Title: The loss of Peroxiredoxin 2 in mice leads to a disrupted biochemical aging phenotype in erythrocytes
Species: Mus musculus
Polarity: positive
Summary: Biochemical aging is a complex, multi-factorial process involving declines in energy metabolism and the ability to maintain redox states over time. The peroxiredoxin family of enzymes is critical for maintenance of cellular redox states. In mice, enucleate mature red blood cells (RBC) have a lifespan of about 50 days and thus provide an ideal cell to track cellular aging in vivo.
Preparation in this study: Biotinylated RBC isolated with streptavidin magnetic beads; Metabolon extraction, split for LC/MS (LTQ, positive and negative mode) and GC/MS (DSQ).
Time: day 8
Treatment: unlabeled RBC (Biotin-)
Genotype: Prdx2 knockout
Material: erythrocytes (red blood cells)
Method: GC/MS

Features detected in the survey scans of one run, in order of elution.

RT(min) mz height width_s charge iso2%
14.77 354.8 1.4e5 1 - -
14.77 264.4 7.7e4 1 - -
14.78 82.0 8.4e4 1 - -
14.79 369.3 7.3e4 1 - -
14.79 415.0 1.2e5 2 - -
14.79 400.8 7.7e4 4 - -
14.79 160.2 7.1e4 1 - -
14.81 163.0 1.0e5 4 - -
14.81 204.9 1.7e5 2 - -
14.81 119.0 9.3e4 2 - -
14.82 340.3 1.7e5 2 - -
14.82 210.0 1.0e5 2 - -
14.82 356.4 7.7e4 2 - -
14.83 204.3 9.8e4 1 - -
14.83 206.3 2.9e5 7 - -
14.84 71.9 1.0e5 1 - -
14.84 340.7 2.7e5 2 - -
14.85 428.8 1.0e5 1 - -
14.85 146.1 9.3e4 2 - -
14.86 295.1 8.1e4 2 - -
14.86 118.7 9.6e4 3 - -
14.86 128.8 8.1e4 2 - -
14.86 204.9 1.3e5 3 - -
14.86 165.0 7.7e4 1 - -
14.87 251.1 1.2e5 2 - -
14.87 329.2 8.7e4 1 - -
14.87 328.1 7.1e4 4 - -
14.87 203.9 7.0e4 2 - -
14.88 326.4 1.4e5 2 - -
14.88 59.1 1.1e5 3 - -
14.88 219.7 7.1e4 2 - -
14.89 135.3 8.1e4 1 - -
14.89 269.1 7.3e4 4 - -
14.89 401.0 1.2e5 1 - -
14.89 428.7 8.0e4 2 - -
14.90 204.0 9.5e4 4 - -
14.90 121.1 7.1e4 2 - -
14.91 205.2 1.7e5 2 - -
14.91 340.1 9.6e4 2 - -
14.91 119.1 9.4e4 13 - -
14.91 165.1 7.3e4 2 - -
14.91 204.7 1.2e5 2 - -
14.91 190.6 1.1e5 2 - -
14.92 266.3 8.9e4 1 - -
14.92 342.8 1.2e5 2 - -
14.92 356.2 8.5e4 4 - -
14.92 77.1 8.0e4 2 - -
14.92 163.0 7.4e4 1 - -
14.92 189.9 7.4e4 7 - -
14.93 132.3 9.6e4 2 - -
14.94 279.8 8.0e4 3 - -
14.94 96.6 7.6e4 1 - -
14.94 179.0 7.0e4 1 - -
14.95 219.2 8.2e4 1 - -
14.95 131.4 1.0e5 2 - -
14.95 357.2 9.2e4 1 - -
14.96 145.3 8.0e4 3 - -
14.96 190.3 1.2e5 2 - -
14.96 326.1 1.1e5 2 - -
14.96 194.1 9.4e4 2 - -
14.96 299.2 8.4e4 2 - -
14.96 269.2 7.2e4 4 - -
14.97 268.0 9.2e4 1 - -
14.98 204.8 1.2e5 2 - -
14.98 340.3 1.1e5 3 - -
14.99 222.1 8.2e4 1 - -
14.99 117.0 8.1e4 3 - -
14.99 220.5 7.9e4 4 - -
14.99 149.1 1.1e5 2 - -
14.99 431.1 1.0e5 2 - -
14.99 165.0 8.0e4 2 - -
14.99 400.6 7.3e4 1 - -
15.00 415.0 1.1e5 6 - -
15.00 190.5 1.1e5 1 - -
15.00 503.0 7.5e4 1 1 -
15.00 265.1 1.7e5 8 - -
15.00 55.2 9.4e4 4 - -
15.00 146.1 8.6e4 2 - -
15.01 129.1 1.2e5 1 - -
15.01 95.1 8.3e4 2 - -
15.01 130.1 7.1e4 1 - -
15.01 429.3 1.4e5 2 - -
15.01 354.8 1.4e5 2 - -
15.01 401.2 7.0e4 2 - -
15.02 357.4 7.5e4 2 - -
15.02 59.1 1.0e5 4 - -
15.03 280.4 1.3e5 2 - -
15.03 265.3 1.2e5 1 - -
15.03 266.2 8.2e4 3 - -
15.03 284.3 7.7e4 2 - -
15.04 340.3 1.4e5 3 - -
15.04 135.1 1.2e5 5 - -
15.04 253.2 9.2e4 2 - -
15.04 429.9 8.0e4 1 - -
15.04 344.0 8.0e4 1 - -
15.04 251.2 7.8e4 4 - -
15.05 96.9 7.2e4 2 - -
15.05 279.6 8.7e4 8 - -
15.06 250.8 9.4e4 1 - -
15.06 188.9 9.4e4 1 - -
15.06 145.2 8.7e4 3 - -
15.06 248.7 8.1e4 2 - -
15.06 205.5 1.8e5 9 - -
15.06 356.2 7.9e4 4 - -
15.07 146.2 1.2e5 1 - -
15.08 129.0 8.3e4 2 - -
15.08 134.1 7.0e4 2 - -
15.08 401.0 1.1e5 1 - -
15.08 431.1 7.8e4 4 1 -
15.08 204.2 7.3e4 5 - -
15.09 430.1 1.3e5 2 - -
15.11 204.9 1.3e5 3 - -
15.11 132.2 8.6e4 4 - -
15.11 95.4 8.2e4 2 - -
15.12 268.2 1.0e5 2 - -
15.12 146.8 3.3e5 2 - -
15.12 118.7 1.1e5 2 - -
15.12 190.2 8.7e4 2 - -
15.13 57.0 7.2e4 1 - -
15.13 197.2 7.9e4 4 - -
15.14 251.1 9.3e4 2 - -
15.14 194.1 8.7e4 4 - -
15.14 222.1 7.3e4 3 - -
15.15 248.7 8.4e4 2 - -
15.15 328.0 7.9e4 4 - -
15.16 177.1 1.1e5 5 - -
15.16 71.7 8.2e4 2 - -
15.16 161.0 7.4e4 1 - -
15.16 220.4 8.6e4 2 - -
15.16 117.1 7.0e4 2 - -
15.16 191.8 1.2e5 3 - -
15.16 195.1 8.2e4 2 - -
15.16 103.0 7.0e4 3 - -
15.17 428.6 7.9e4 3 - -
15.17 340.3 1.2e5 1 - -
15.18 280.3 1.5e5 4 - -
15.18 119.0 7.6e4 2 - -
15.18 253.1 8.6e4 3 - -
15.18 236.9 7.4e4 1 - -
15.18 204.4 1.0e5 2 - -
15.18 146.1 8.4e4 2 - -
15.19 311.1 7.6e4 1 - -
15.20 429.9 7.3e4 2 - -
15.20 205.2 2.2e5 6 - -
15.20 279.7 8.8e4 3 - -
15.21 430.1 9.1e4 2 - -
15.22 119.1 1.1e5 2 - -
15.22 251.1 1.0e5 4 - -
15.22 74.8 1.6e5 2 - -
15.23 117.0 8.4e4 3 - -
15.23 59.1 8.3e4 8 - -
15.23 86.9 8.6e4 1 - -
15.23 210.1 8.1e4 2 - -
15.23 248.9 1.1e5 5 - -
15.23 354.7 8.2e4 2 - -
15.23 356.2 7.6e4 3 - -
15.24 189.3 8.1e4 1 - -
15.24 329.2 7.6e4 1 - -
15.25 146.4 1.6e5 1 - -
15.25 132.4 1.1e5 2 - -
15.25 299.1 7.0e4 3 1 -
15.26 355.1 2.2e5 24 - -
15.26 72.1 1.5e5 5 - -
15.26 190.2 1.2e5 3 - -
15.26 204.2 8.5e4 6 - -
15.26 194.2 7.5e4 3 - -
15.26 339.2 7.2e4 1 - -
15.26 415.2 1.2e5 3 - -
15.26 401.2 1.1e5 2 - -
15.28 326.1 8.8e4 8 - -
15.28 279.7 1.1e5 3 - -
15.29 325.9 8.5e4 2 - -
15.30 132.7 1.3e5 3 - -
15.30 146.1 8.5e4 9 - -
15.30 195.2 7.6e4 1 - -
15.30 356.0 7.1e4 2 - -
15.31 197.2 7.7e4 3 - -
15.31 431.2 7.0e4 2 - -
15.31 430.1 1.3e5 3 - -
15.31 295.1 8.0e4 3 - -
15.32 280.4 1.6e5 2 - -
15.32 176.1 7.7e4 1 - -
15.32 340.3 1.6e5 3 - -
15.32 279.1 1.1e5 3 - -
15.33 177.0 1.3e5 11 - -
15.33 162.9 7.9e4 3 - -
15.33 95.2 7.9e4 2 - -
15.33 313.1 7.4e4 4 - -
15.33 266.3 1.0e5 5 - -
15.33 265.3 8.0e4 1 - -
15.33 269.1 7.0e4 2 - -
15.34 313.5 8.4e4 1 - -
15.35 399.2 7.8e4 1 - -
15.35 149.1 1.1e5 4 - -
15.36 205.8 2.1e5 4 - -
15.36 145.2 7.2e4 3 - -
15.36 179.1 7.9e4 4 - -
15.36 356.0 1.2e5 1 1 25
15.37 133.4 1.5e5 2 - -
15.37 268.1 1.2e5 1 - -
15.38 204.7 1.2e5 5 - -
15.38 253.1 8.3e4 3 - -
15.38 195.1 7.9e4 3 - -
15.38 55.2 7.3e4 4 - -
15.39 249.1 1.0e5 6 - -
15.39 72.4 2.1e5 1 - -
15.40 179.1 7.8e4 2 - -
15.40 87.2 7.8e4 1 - -
15.40 222.1 7.6e4 1 - -
15.41 194.1 9.2e4 5 - -
15.41 192.2 1.2e5 6 - -
15.41 280.1 9.8e4 5 - -
15.41 269.3 7.4e4 2 - -
15.43 96.8 7.2e4 2 - -
15.43 265.1 1.6e5 5 - -
15.43 95.7 1.5e5 3 - -
15.43 204.4 1.3e5 2 - -
15.43 190.3 1.0e5 1 - -
15.43 417.1 7.5e4 1 - -
15.43 326.8 1.2e5 2 - -
15.44 284.3 9.0e4 1 - -
15.44 129.2 8.2e4 3 - -
15.45 146.4 1.5e5 3 - -
15.45 95.2 7.6e4 2 - -
15.45 340.5 1.4e5 1 - -
15.45 204.9 1.2e5 3 - -
15.47 134.2 9.4e4 3 - -
15.47 340.0 1.0e5 2 - -
15.47 343.4 9.9e4 1 - -
15.47 91.1 7.7e4 3 - -
15.48 96.4 1.3e5 2 - -
15.48 59.1 8.3e4 9 - -
15.48 118.8 8.5e4 2 - -
15.48 179.1 7.6e4 1 - -
15.48 220.6 7.4e4 2 - -
15.48 197.2 7.2e4 4 - -
15.48 117.1 1.1e5 2 - -
15.49 325.0 2.3e5 21 - -
15.49 132.3 9.2e4 4 - -
15.49 280.4 1.8e5 1 - -
15.50 135.1 1.3e5 5 - -
15.50 265.4 8.0e4 2 - -
15.50 219.2 7.6e4 2 - -
15.50 264.6 7.2e4 2 - -
15.51 95.8 2.2e5 1 - -
15.52 148.9 1.3e5 2 - -
15.52 253.2 7.9e4 4 - -
15.52 210.1 7.7e4 3 - -
15.53 77.1 7.3e4 4 - -
15.53 401.2 9.2e4 3 - -
15.53 249.0 1.1e5 6 1 -
15.53 416.1 8.2e4 4 1 26
15.54 131.0 8.3e4 3 - -
15.54 206.1 2.6e5 4 - -
15.54 356.2 9.7e4 2 - -
15.54 119.1 7.9e4 4 - -
15.54 95.4 7.7e4 2 - -
15.54 189.1 7.4e4 3 - -
15.55 204.4 1.3e5 3 - -
15.56 87.4 7.3e4 1 - -
15.56 190.2 7.6e4 5 - -
15.57 133.9 8.2e4 2 - -
15.57 324.5 9.9e4 2 - -
15.57 251.1 9.0e4 5 - -
15.57 77.0 8.8e4 1 - -
15.58 326.0 1.1e5 2 - -
15.58 430.3 9.3e4 5 - -
15.58 72.2 1.9e5 3 - -
15.58 205.3 1.6e5 9 - -
15.58 117.1 9.5e4 2 - -
15.58 266.0 7.8e4 4 - -
15.58 146.6 1.9e5 5 - -
15.58 74.7 8.6e4 1 - -
15.58 220.8 8.2e4 2 - -
15.58 210.0 7.6e4 2 - -
15.58 130.9 7.0e4 1 - -
15.59 145.8 7.5e4 3 - -
15.59 268.1 9.3e4 2 - -
15.60 342.8 8.9e4 1 - -
15.61 340.5 1.7e5 3 - -
15.61 430.0 9.5e4 3 - -
15.61 356.3 1.0e5 1 - -
15.61 191.8 8.0e4 2 - -
15.61 340.0 7.3e4 1 - -
15.62 325.5 8.8e4 1 - -
15.62 97.0 8.4e4 1 - -
15.62 399.1 7.0e4 1 - -
15.62 132.4 1.1e5 1 - -
15.63 280.5 2.7e5 3 - -
15.63 324.6 1.3e5 2 - -
15.63 429.3 1.0e5 1 - -
15.63 149.2 9.3e4 3 - -
15.63 204.3 7.4e4 4 - -
15.64 148.1 1.7e5 3 - -
15.64 162.9 7.4e4 2 - -
15.65 219.1 7.0e4 7 - -
15.65 267.1 2.2e5 9 - -
15.65 429.5 1.2e5 2 - -
15.65 203.9 8.5e4 1 - -
15.65 223.1 7.3e4 1 - -
15.66 265.1 1.9e5 3 - -
15.66 339.2 9.7e4 2 - -
15.66 253.0 8.5e4 3 - -
15.66 266.0 7.5e4 1 - -
15.67 279.0 7.5e4 2 - -
15.67 284.1 7.8e4 1 - -
15.68 328.0 8.3e4 8 - -
15.68 249.0 1.1e5 2 - -
15.68 132.2 8.1e4 1 - -
15.68 195.1 7.2e4 2 - -
15.68 326.3 9.8e4 3 - -
15.68 401.0 7.2e4 5 - -
15.69 190.2 9.3e4 4 - -
15.69 202.9 8.4e4 2 - -
15.70 415.0 1.2e5 8 - -
15.70 119.0 8.8e4 2 - -
15.70 206.4 3.8e5 3 - -
15.70 431.0 9.5e4 2 - -
15.71 96.0 2.6e5 7 - -
15.71 204.9 1.5e5 5 - -
15.71 430.1 1.0e5 4 - -
15.71 269.2 8.8e4 1 1 25
15.72 206.1 2.5e5 1 - -
15.72 72.3 1.9e5 4 - -
15.72 75.7 7.6e4 1 - -
15.72 134.0 7.3e4 2 - -
15.73 204.5 8.7e4 2 - -
15.73 266.1 7.5e4 2 - -
15.73 55.1 7.4e4 3 - -
15.74 223.2 7.3e4 1 - -
15.74 149.0 7.0e4 2 - -
15.75 284.1 9.2e4 3 - -
15.75 343.1 1.3e5 7 - -
15.75 71.8 1.0e5 3 - -
15.75 145.9 8.7e4 1 - -
15.76 205.8 1.9e5 2 - -
15.76 131.1 1.0e5 1 - -
15.76 279.5 8.0e4 3 - -
15.76 354.7 7.9e4 2 - -
15.76 96.7 1.4e5 1 - -
15.77 355.8 7.9e4 5 - -
15.78 356.3 7.5e4 3 - -
15.78 117.0 7.0e4 7 - -
15.78 280.3 1.5e5 4 - -
15.78 324.6 1.1e5 3 - -
15.78 326.6 8.1e4 2 - -
15.78 197.2 7.8e4 2 - -
15.80 326.0 8.2e4 4 - -
15.80 72.4 2.6e5 2 - -
15.80 146.1 1.1e5 4 - -
15.80 194.1 1.0e5 5 - -
15.80 328.0 7.3e4 2 - -
15.81 264.9 1.1e5 3 - -
15.81 219.2 7.4e4 4 - -
15.82 205.0 1.5e5 2 - -
15.82 340.1 7.4e4 9 - -
15.83 203.6 8.1e4 2 - -
15.83 89.0 9.4e4 1 - -
15.84 97.1 1.1e5 1 - -
15.84 430.1 1.2e5 2 - -
15.85 204.9 1.2e5 2 - -
15.85 340.1 9.8e4 2 - -
15.85 165.0 7.4e4 1 - -
15.86 311.1 9.3e4 1 - -
15.87 220.7 9.4e4 3 - -
15.87 190.2 7.7e4 7 - -
15.87 253.1 8.3e4 3 - -
15.88 266.1 9.8e4 6 - -
15.89 283.1 2.7e5 3 - -
15.89 355.2 1.9e5 1 - -
15.89 401.1 8.9e4 2 - -
15.89 77.2 7.2e4 1 - -
15.89 279.9 8.7e4 1 - -
15.90 205.9 2.6e5 3 - -
15.90 204.8 8.8e4 2 - -
15.90 129.2 1.0e5 2 - -
15.90 310.5 7.7e4 3 - -
15.91 149.2 1.2e5 1 - -
15.91 129.0 8.0e4 2 - -
15.91 197.3 7.7e4 1 - -
15.91 431.3 7.0e4 1 - -
15.92 311.3 3.4e5 3 1 26
15.92 430.1 1.4e5 1 - -
15.92 399.2 7.9e4 3 - -
15.92 195.2 8.7e4 1 - -
15.92 132.4 7.5e4 4 - -
15.92 117.4 7.3e4 4 - -
15.92 280.6 2.6e5 4 - -
15.94 429.0 1.4e5 6 - -
15.94 279.2 1.1e5 2 - -
15.94 204.3 8.5e4 7 - -
15.94 206.3 2.7e5 3 - -
15.94 71.9 1.1e5 1 - -
15.94 57.1 8.0e4 4 - -
15.95 148.2 1.2e5 2 - -
15.95 103.1 7.1e4 2 - -
15.96 251.1 1.0e5 4 - -
15.96 205.5 2.1e5 3 - -
15.97 205.0 1.7e5 1 - -
15.97 72.4 3.5e5 1 - -
